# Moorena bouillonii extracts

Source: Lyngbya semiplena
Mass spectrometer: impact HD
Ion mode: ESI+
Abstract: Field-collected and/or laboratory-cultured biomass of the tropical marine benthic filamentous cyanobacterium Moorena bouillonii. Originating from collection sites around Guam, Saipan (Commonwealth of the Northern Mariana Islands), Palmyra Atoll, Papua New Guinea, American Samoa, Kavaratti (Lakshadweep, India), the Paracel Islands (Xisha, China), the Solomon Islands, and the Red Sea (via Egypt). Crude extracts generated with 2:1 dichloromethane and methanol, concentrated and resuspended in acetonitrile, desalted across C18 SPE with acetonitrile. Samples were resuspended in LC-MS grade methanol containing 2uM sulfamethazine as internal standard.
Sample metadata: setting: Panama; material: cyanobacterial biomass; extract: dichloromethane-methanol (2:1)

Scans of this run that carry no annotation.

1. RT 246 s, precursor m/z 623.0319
mz,intensity
289.931,5
331.944,10
351.951,7
353.946,4
393.964,18
413.971,12
415.967,12
455.983,16
475.990,18
477.986,34
540.004,85
541.007,9
558.016,29
623.032,100

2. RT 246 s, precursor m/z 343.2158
mz,intensity
223.071,15
224.094,13
230.081,13
237.073,17
238.094,31
244.079,47
245.080,10
247.100,11
251.085,35
252.093,38
253.090,15
259.101,100
260.091,20
343.215,85

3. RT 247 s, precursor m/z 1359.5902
mz,intensity
155.048,3
539.209,1
567.245,2
643.260,2
653.279,2
729.293,2
739.320,3
815.335,3
825.356,2
901.378,2
911.393,2
987.409,1
1083.464,2
1359.590,100

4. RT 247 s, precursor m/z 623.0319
mz,intensity
331.944,10
351.952,6
393.964,18
413.971,11
415.968,11
455.983,16
475.990,17
477.985,29
540.005,79
540.271,8
541.007,9
554.251,6
558.015,26
623.032,100

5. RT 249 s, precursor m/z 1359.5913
mz,intensity
155.048,2
627.284,2
641.294,3
643.259,2
653.276,3
729.293,2
739.318,3
815.338,2
825.353,4
901.366,3
911.392,3
987.410,2
1083.475,2
1359.590,100

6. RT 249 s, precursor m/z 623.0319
mz,intensity
331.944,10
393.964,18
413.971,12
415.967,11
455.984,15
475.990,18
477.986,32
540.004,85
540.270,15
541.006,10
554.250,10
558.015,26
567.260,9
623.032,100

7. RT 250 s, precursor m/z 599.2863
mz,intensity
453.226,4
454.230,2
511.234,3
512.235,1
526.255,5
527.261,2
536.238,2
552.301,3
578.319,5
596.259,3
596.331,14
597.263,1
597.332,4
599.287,100

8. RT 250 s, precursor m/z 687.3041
mz,intensity
541.280,8
553.244,26
554.247,10
563.228,9
569.274,7
599.285,14
600.294,100
601.297,40
602.301,8
623.250,36
624.252,16
627.281,7
655.278,13
687.304,65

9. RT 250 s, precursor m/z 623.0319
mz,intensity
331.944,10
351.952,6
393.964,19
413.971,11
415.967,11
455.983,16
457.979,5
475.989,20
477.986,35
540.004,86
540.271,7
541.007,9
558.016,26
623.032,100

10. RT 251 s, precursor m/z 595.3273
mz,intensity
453.224,8
511.231,5
523.305,4
526.255,8
535.232,13
536.236,7
551.299,19
552.301,7
567.261,4
577.317,30
578.321,14
593.169,11
593.241,3
595.327,100

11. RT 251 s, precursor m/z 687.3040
mz,intensity
553.243,29
554.247,12
563.228,9
569.275,8
595.255,8
599.286,13
600.294,100
601.297,41
602.299,9
623.250,36
624.252,16
627.281,8
655.277,13
687.303,62

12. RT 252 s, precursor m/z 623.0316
mz,intensity
331.944,8
393.964,16
413.970,11
415.967,11
455.983,14
475.991,17
477.986,30
481.220,8
540.004,81
540.273,10
541.006,8
554.252,8
558.015,26
623.031,100

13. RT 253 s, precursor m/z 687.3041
mz,intensity
541.280,8
553.244,30
554.247,12
563.228,10
569.275,8
595.255,8
599.287,14
600.294,100
601.297,42
623.251,38
624.254,17
627.282,8
655.277,14
687.304,65

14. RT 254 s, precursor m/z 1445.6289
mz,intensity
155.047,5
557.218,2
567.232,2
687.303,9
688.309,4
729.299,2
739.315,2
815.337,3
825.352,2
901.378,3
911.395,3
997.437,2
1083.470,2
1445.625,100

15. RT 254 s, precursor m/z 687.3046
mz,intensity
541.280,9
553.244,33
554.248,14
563.228,10
569.274,8
595.255,9
599.287,15
600.294,100
601.297,41
623.251,35
624.254,16
627.282,8
655.278,13
687.304,56

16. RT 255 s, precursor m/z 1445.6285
mz,intensity
155.048,4
567.241,2
625.249,2
653.280,2
687.302,2
729.295,2
739.317,2
815.344,2
825.361,2
901.375,2
911.391,2
987.415,1
1083.468,2
1445.628,100

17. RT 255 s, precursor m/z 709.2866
mz,intensity
155.048,23
549.244,25
553.242,25
575.224,30
605.274,27
621.267,100
622.274,62
623.273,18
645.236,26
662.235,32
677.258,73
678.263,38
707.366,19
709.285,70

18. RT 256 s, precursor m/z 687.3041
mz,intensity
541.280,8
553.244,31
554.247,13
563.228,10
569.275,8
595.255,9
599.286,14
600.294,100
601.297,42
602.300,8
623.251,37
624.254,17
655.277,14
687.304,62

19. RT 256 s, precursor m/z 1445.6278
mz,intensity
155.047,4
567.237,1
653.282,2
687.305,2
729.294,2
739.315,2
815.334,1
825.361,2
901.372,2
911.395,3
987.414,2
997.433,2
1083.471,1
1445.629,100

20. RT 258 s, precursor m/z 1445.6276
mz,intensity
155.048,3
241.092,2
567.238,3
643.255,2
653.282,2
687.304,3
729.299,2
739.318,2
815.338,3
825.356,2
901.378,3
911.391,2
997.431,2
1445.629,100

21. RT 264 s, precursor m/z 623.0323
mz,intensity
331.944,9
351.951,7
393.964,17
413.971,12
415.967,12
455.983,16
475.991,19
477.986,32
540.004,82
541.008,11
547.231,8
558.015,26
565.242,8
623.031,100

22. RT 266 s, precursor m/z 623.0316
mz,intensity
331.943,11
351.951,7
393.964,21
413.971,14
415.965,11
455.983,18
475.990,20
477.986,35
540.004,91
541.006,9
547.232,15
558.015,28
607.256,10
623.031,100

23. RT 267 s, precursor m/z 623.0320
mz,intensity
331.944,11
351.951,9
393.964,22
413.970,13
415.967,12
455.983,18
475.990,21
477.986,35
540.004,91
541.008,10
547.233,11
558.015,27
607.255,8
623.031,100

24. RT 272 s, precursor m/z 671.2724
mz,intensity
371.151,5
511.232,8
525.248,14
526.252,5
569.239,11
579.225,6
583.254,14
584.262,100
585.266,40
586.268,10
611.252,8
639.244,9
669.420,8
671.272,49

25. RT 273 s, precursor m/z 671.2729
mz,intensity
511.232,11
525.247,14
526.250,5
569.239,10
579.222,9
580.229,6
583.254,18
584.262,100
585.264,40
586.270,8
611.249,8
639.246,9
669.419,9
671.276,45

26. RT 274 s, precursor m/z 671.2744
mz,intensity
371.154,5
511.233,9
525.248,15
569.238,10
579.224,6
583.251,14
584.262,100
585.265,37
586.268,8
593.276,10
639.249,10
653.297,10
654.299,7
669.421,11

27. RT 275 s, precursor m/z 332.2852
mz,intensity
91.022,5
93.040,5
103.027,6
105.041,100
106.045,9
107.057,4
121.073,4
122.070,16
133.076,5
147.096,5
193.177,4
228.214,5
247.097,3
332.286,57

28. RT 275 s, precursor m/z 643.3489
mz,intensity
541.283,2
569.312,3
570.318,2
571.321,2
582.248,3
583.255,2
596.301,2
597.301,3
598.304,2
611.325,4
615.323,2
641.262,9
641.366,6
643.349,100

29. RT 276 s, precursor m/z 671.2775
mz,intensity
511.232,9
525.249,13
569.239,11
583.257,12
584.262,100
585.266,40
593.274,26
594.279,11
612.293,8
621.269,10
639.272,11
653.297,29
654.300,12
669.421,9

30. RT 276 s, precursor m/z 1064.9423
mz,intensity
155.048,26
241.092,10
259.104,4
345.146,4
453.170,6
471.181,4
539.208,6
557.225,4
625.248,8
711.291,4
883.368,5
901.374,4
926.377,4
1064.940,100

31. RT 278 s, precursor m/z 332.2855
mz,intensity
71.052,9
79.021,6
83.055,8
85.069,6
93.040,6
95.056,5
103.025,10
105.041,100
106.044,7
122.069,17
133.078,7
228.216,7
254.234,7
332.285,34

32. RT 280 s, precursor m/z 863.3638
mz,intensity
155.048,18
281.088,11
309.119,11
367.129,11
385.145,12
395.161,15
453.167,11
609.272,10
674.219,15
711.280,9
861.331,11
861.511,11
861.584,12
863.361,100

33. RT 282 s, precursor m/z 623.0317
mz,intensity
289.931,5
331.944,8
351.951,6
393.964,16
413.971,11
415.966,10
455.982,16
457.978,4
475.990,16
477.986,29
540.004,85
541.008,9
558.015,25
623.032,100

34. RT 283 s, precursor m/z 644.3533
mz,intensity
495.241,6
540.269,7
553.274,10
554.277,25
555.282,6
569.312,11
570.317,10
596.302,6
611.325,7
612.327,5
615.318,7
641.289,16
642.292,6
644.354,100

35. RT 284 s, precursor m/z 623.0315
mz,intensity
331.945,8
351.952,7
353.946,4
393.964,16
413.972,10
415.967,11
455.982,14
457.980,4
475.990,16
477.985,28
540.004,78
541.007,9
558.015,26
623.032,100

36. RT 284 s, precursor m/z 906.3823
mz,intensity
155.049,9
367.129,6
386.140,5
395.158,7
471.179,6
481.203,6
539.209,4
567.237,5
627.243,7
653.273,5
711.290,4
739.320,4
811.341,6
906.382,100

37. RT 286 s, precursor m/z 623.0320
mz,intensity
289.933,6
331.945,9
351.952,8
393.964,18
413.971,11
415.967,11
455.983,16
457.980,5
475.991,18
477.986,34
540.005,86
541.006,10
558.017,28
623.032,100

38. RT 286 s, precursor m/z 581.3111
mz,intensity
421.234,7
422.237,3
423.212,2
479.242,3
480.245,2
481.218,1
508.282,7
509.283,3
510.262,2
552.270,1
555.297,2
579.295,3
579.391,1
581.311,100

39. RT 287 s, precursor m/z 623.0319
mz,intensity
289.933,6
331.945,10
351.950,7
393.964,18
413.971,10
415.967,11
455.982,15
457.978,6
475.990,18
477.986,31
540.004,84
541.007,9
558.016,27
623.031,100

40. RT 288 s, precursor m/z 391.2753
mz,intensity
121.075,3
149.001,16
150.005,4
157.080,2
225.026,3
251.034,4
389.298,3
391.274,100

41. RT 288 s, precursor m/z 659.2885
mz,intensity
564.228,2
568.266,6
569.270,18
570.273,5
573.245,5
574.253,3
596.255,4
624.253,4
629.237,2
638.270,3
656.281,9
657.288,3
657.468,2
659.288,100

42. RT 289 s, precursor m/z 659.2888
mz,intensity
482.223,1
564.228,2
568.265,5
569.270,16
570.272,5
573.247,3
574.249,2
596.258,3
624.255,3
629.239,2
638.269,3
656.280,7
657.282,2
659.287,100

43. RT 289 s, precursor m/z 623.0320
mz,intensity
289.930,5
331.945,8
351.952,6
393.964,17
413.971,12
415.967,12
455.983,15
457.979,5
475.989,17
477.985,30
540.004,80
541.007,8
558.015,25
623.031,100

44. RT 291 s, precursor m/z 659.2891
mz,intensity
482.222,3
510.256,3
540.268,3
564.230,3
568.264,10
569.270,29
570.273,7
573.245,3
596.258,5
624.255,4
638.271,4
656.280,12
657.283,4
659.288,100

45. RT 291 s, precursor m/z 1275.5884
mz,intensity
525.182,3
552.272,12
553.275,5
581.242,22
582.247,5
607.257,3
637.305,52
638.307,20
639.282,100
640.284,41
641.288,9
659.290,2

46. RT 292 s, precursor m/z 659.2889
mz,intensity
482.226,2
554.249,1
564.228,2
568.266,5
569.271,17
570.275,5
583.246,1
596.260,3
624.251,3
638.273,2
656.280,6
657.280,4
657.471,1
659.288,100

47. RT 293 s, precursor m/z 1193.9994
mz,intensity
155.048,10
241.089,7
539.209,6
557.374,8
561.411,100
562.412,28
563.418,6
595.328,6
637.305,6
659.286,10
677.259,20
711.285,6
877.383,10
1194.002,67

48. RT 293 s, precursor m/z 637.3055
mz,intensity
147.093,13
337.015,51
338.018,7
393.080,44
394.082,8
469.113,9
525.178,46
526.183,12
550.257,16
551.260,9
552.271,19
581.242,100
582.244,34
637.305,28

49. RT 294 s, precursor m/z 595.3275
mz,intensity
467.277,1
479.239,1
523.269,1
523.303,1
533.254,9
534.256,3
551.301,5
552.303,2
566.288,1
567.330,5
568.332,2
577.316,1
593.275,20
595.328,100

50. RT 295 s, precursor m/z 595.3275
mz,intensity
467.277,1
479.240,1
493.258,1
523.270,1
533.253,9
534.256,3
549.283,1
551.301,6
552.304,2
567.328,5
568.333,2
577.317,2
593.275,19
595.327,100

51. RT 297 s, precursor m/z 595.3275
mz,intensity
460.222,2
461.228,2
493.256,2
505.219,2
533.253,31
534.257,12
535.258,2
551.301,6
552.304,3
567.327,5
568.329,2
577.316,2
593.276,53
595.327,100

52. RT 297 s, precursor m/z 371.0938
mz,intensity
73.013,17
149.022,14
266.985,54
267.986,13
268.966,30
281.039,14
283.018,14
284.997,100
285.998,27
286.997,16
299.050,46
300.050,9
303.011,14
355.063,10

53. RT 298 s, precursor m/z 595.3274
mz,intensity
467.279,1
479.240,1
523.270,1
523.302,1
533.253,12
534.255,5
551.299,5
552.304,2
566.284,1
567.329,4
568.332,2
577.318,1
593.275,23
595.327,100

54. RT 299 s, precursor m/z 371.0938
mz,intensity
73.013,21
149.022,11
167.035,11
266.986,48
267.988,10
268.966,30
281.040,13
283.019,12
284.997,100
285.998,23
286.995,12
299.051,42
300.051,9
303.008,10

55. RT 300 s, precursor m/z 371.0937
mz,intensity
73.013,21
167.035,9
266.986,44
267.986,11
268.967,28
269.965,10
281.040,13
283.018,13
284.997,100
285.999,24
286.995,15
299.050,39
300.051,11
303.007,9

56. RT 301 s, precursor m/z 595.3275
mz,intensity
460.222,3
461.228,2
524.275,2
533.253,40
534.256,16
535.258,4
551.299,6
552.302,3
565.281,2
567.328,5
568.326,2
577.317,2
593.275,69
595.328,100

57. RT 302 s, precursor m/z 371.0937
mz,intensity
73.013,30
167.035,11
266.986,44
267.987,10
268.966,31
281.038,15
283.019,13
284.998,100
285.998,23
286.996,12
299.051,42
300.051,9
303.011,9
355.060,8

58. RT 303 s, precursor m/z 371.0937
mz,intensity
73.013,25
91.026,12
149.022,10
167.035,13
266.985,40
267.989,9
268.965,27
281.039,17
283.018,13
284.998,100
285.997,26
286.996,20
299.049,40
300.051,12

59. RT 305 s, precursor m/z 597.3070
mz,intensity
421.233,3
423.214,5
478.234,2
479.241,2
481.221,2
522.296,5
523.297,2
524.277,4
567.296,4
569.280,4
570.287,2
595.328,83
597.307,100

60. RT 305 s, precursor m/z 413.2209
mz,intensity
95.058,1
119.057,1
122.037,2
154.067,2
156.115,2
161.113,3
173.075,2
182.058,1
185.077,1
191.088,2
202.108,2
367.233,4
411.309,2
413.220,100
